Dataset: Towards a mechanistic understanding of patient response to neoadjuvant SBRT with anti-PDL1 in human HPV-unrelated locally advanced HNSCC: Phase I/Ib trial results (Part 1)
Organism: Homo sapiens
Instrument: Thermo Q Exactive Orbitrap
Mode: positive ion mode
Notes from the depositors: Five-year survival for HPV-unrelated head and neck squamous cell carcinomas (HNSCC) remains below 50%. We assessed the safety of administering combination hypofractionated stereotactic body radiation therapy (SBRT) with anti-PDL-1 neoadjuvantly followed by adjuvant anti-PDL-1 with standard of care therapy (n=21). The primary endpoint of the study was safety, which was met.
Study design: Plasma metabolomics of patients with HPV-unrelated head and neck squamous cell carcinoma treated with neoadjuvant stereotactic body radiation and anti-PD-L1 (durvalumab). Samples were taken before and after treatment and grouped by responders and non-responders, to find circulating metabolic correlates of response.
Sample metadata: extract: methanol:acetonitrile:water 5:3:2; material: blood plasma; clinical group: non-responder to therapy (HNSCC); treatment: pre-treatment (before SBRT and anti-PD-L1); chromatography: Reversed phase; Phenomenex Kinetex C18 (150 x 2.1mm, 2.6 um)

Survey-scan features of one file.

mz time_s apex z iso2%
225.034 38 1.7e7 1 1
219.026 38 1.3e7 1 7
184.094 38 1.0e7 1 -
191.040 38 9.2e6 1 -
271.040 38 3.4e6 1 -
135.003 38 3.2e6 - -
165.013 38 2.5e6 - -
241.008 38 2.4e6 1 10
104.993 38 2.3e6 - -
200.068 38 2.1e6 - -
134.019 38 2.1e6 - -
327.015 38 1.9e6 - -
207.014 38 1.8e6 - -
152.022 38 1.7e6 - -
259.027 38 1.3e6 - -
233.001 38 1.2e6 - -
339.027 38 1.1e6 1 -
150.014 38 1.0e6 - -
287.013 38 9.5e5 - -
125.021 38 9.3e5 - -
361.009 38 8.4e5 - -
177.024 38 8.1e5 - -
395.002 38 7.5e5 - -
172.980 38 6.9e5 - -
120.966 38 6.2e5 - -
293.021 38 5.2e5 - -
150.977 38 5.0e5 - -
240.967 38 4.8e5 - -
300.004 38 4.5e5 - -
98.058 38 4.0e5 - -
180.987 38 3.9e5 - -
399.091 38 3.5e5 - -
305.960 38 3.4e5 - -
203.052 38 1.7e8 1 1
114.066 38 1.3e8 1 -
162.112 38 1.2e8 1 1
147.076 38 1.8e7 1 -
90.056 38 1.6e7 1 -
130.050 38 1.6e7 1 -
136.048 38 1.2e7 1 8
169.058 38 1.1e7 1 1
383.115 38 9.9e6 1 3
244.079 38 7.0e6 1 -
76.076 38 5.2e6 - -
120.066 38 4.1e6 - -
176.103 38 2.7e6 1 -
148.060 38 2.6e6 1 -
198.085 38 2.4e6 - -
290.075 38 2.4e6 2 -
148.004 38 2.3e6 - -
151.048 38 2.0e6 - -
169.986 38 1.9e6 - -
164.029 38 1.9e6 - -
115.063 38 1.3e6 - -
76.040 38 1.2e6 - -
220.067 38 1.2e6 - -
405.097 38 1.1e6 - -
152.032 38 1.1e6 - -
102.055 38 1.1e6 - -
84.045 38 9.8e5 - -
249.107 38 8.6e5 - -
106.050 38 8.5e5 - -
133.061 38 8.0e5 - -
151.039 38 7.8e5 - -
205.068 38 7.2e5 - -
155.043 38 6.8e5 - -
145.049 38 6.8e5 - -
192.024 38 6.5e5 - -
116.993 38 5.8e5 - -
282.087 38 4.9e5 - -
220.557 38 4.9e5 - -
359.091 38 4.6e5 - -
101.071 38 4.1e5 - -
185.032 38 4.0e5 - -
445.086 38 4.0e5 - -
185.959 38 3.8e5 - -
263.013 38 3.8e5 - -
214.006 38 3.5e5 - -
115.087 38 3.5e5 - -
350.049 38 3.2e5 - -
140.068 39 3.9e7 1 -
132.077 39 3.5e7 1 1
129.066 39 1.8e7 1 -
74.061 39 1.0e7 1 -
156.042 39 5.1e6 1 8
200.044 39 1.4e6 2 -
94.066 39 1.3e6 - -
122.027 39 9.4e5 - -
253.127 39 9.2e5 - -
216.922 39 7.5e5 - -
154.059 39 7.5e5 - -
241.031 39 7.3e5 - -
365.105 39 6.1e5 - -
441.074 39 3.8e5 - -
263.007 39 3.6e5 - -
276.119 39 3.2e5 - -
116.071 39 9.4e7 1 -
70.066 39 5.0e6 - -
257.147 39 4.8e6 - -
130.109 39 4.7e6 - -
146.117 39 2.8e6 - -
83.022 39 2.8e6 - -
102.067 39 1.7e6 - -
261.011 39 1.4e6 - -
179.048 39 4.5e5 - -
235.079 39 3.5e5 - -
166.084 39 8.7e6 - -
138.055 39 3.4e6 - -
121.072 39 8.9e5 - -
118.086 40 1.5e8 1 2
144.102 40 1.0e8 1 -
204.123 40 8.8e7 1 1
72.082 40 3.8e7 1 -
169.035 40 3.5e7 1 -
182.081 40 2.7e7 1 -
160.133 40 1.5e7 1 -
150.058 40 1.0e7 1 5
229.154 40 9.2e6 1 -
130.086 40 7.9e6 1 -
165.055 40 7.3e6 1 -
136.076 40 6.0e6 1 -
137.046 40 3.8e6 - -
218.138 40 3.7e6 1 -
133.032 40 3.4e6 - -
212.999 40 3.4e6 1 -
186.112 40 2.6e6 - -
102.128 40 2.2e6 - -
139.050 40 2.1e6 - -
123.044 40 2.0e6 1 -
239.063 40 1.6e6 1 -
158.117 40 1.5e6 - -
267.058 40 1.4e6 - -
159.028 40 1.4e6 - -
247.042 40 1.4e6 - -
148.097 40 1.3e6 - -
119.016 40 1.3e6 - -
241.154 40 1.3e6 - -
163.053 40 1.1e6 - -
403.009 40 1.1e6 - -
188.128 40 1.1e6 - -
192.159 40 1.1e6 - -
248.976 40 1.0e6 - -
270.958 40 9.5e5 - -
187.057 40 9.2e5 - -
143.118 40 8.8e5 - -
248.149 40 8.3e5 - -
119.049 40 7.8e5 - -
226.045 40 7.7e5 - -
121.040 40 7.6e5 - -
84.081 40 7.4e5 - -
85.029 40 7.4e5 - -
189.123 40 7.0e5 - -
141.066 40 6.5e5 - -
170.033 40 6.1e5 - -
119.084 40 5.4e5 - -
175.108 40 5.3e5 - -
261.058 40 5.3e5 - -
110.060 40 5.3e5 - -
210.062 40 5.2e5 - -
245.076 40 5.0e5 - -
200.128 40 4.7e5 - -
192.069 40 4.5e5 - -
189.073 40 4.5e5 - -
176.128 40 4.4e5 - -
202.118 40 4.4e5 - -
290.159 40 4.3e5 - -
173.092 40 4.2e5 - -
250.973 40 4.2e5 - -
145.099 40 4.1e5 - -
259.005 40 4.0e5 - -
189.087 40 4.0e5 - -
194.117 40 3.6e5 - -
219.097 40 3.6e5 - -
178.086 40 3.4e5 - -
286.932 40 3.4e5 - -
261.180 40 3.2e5 - -
132.102 40 5.3e7 1 -
86.097 40 2.0e7 1 -
217.082 40 2.9e6 1 -
191.017 40 1.5e6 - -
172.977 40 1.1e6 - -
145.049 40 9.5e5 - -
104.053 40 7.4e5 - -
173.078 40 5.8e5 - -
134.045 40 5.8e5 - -
215.016 40 5.4e5 - -
124.039 40 3.7e5 - -
209.092 40 3.2e5 - -
233.982 40 3.2e5 - -
153.066 40 1.7e6 1 -
166.086 41 4.8e6 1 -
80.949 41 2.0e6 - -
126.022 41 1.3e6 - -
82.946 41 7.8e5 - -
96.922 41 7.1e5 - -
217.104 41 5.4e5 - -
88.040 41 4.0e5 - -
125.986 41 3.9e5 - -
265.023 41 3.9e5 - -
318.969 41 3.8e5 - -
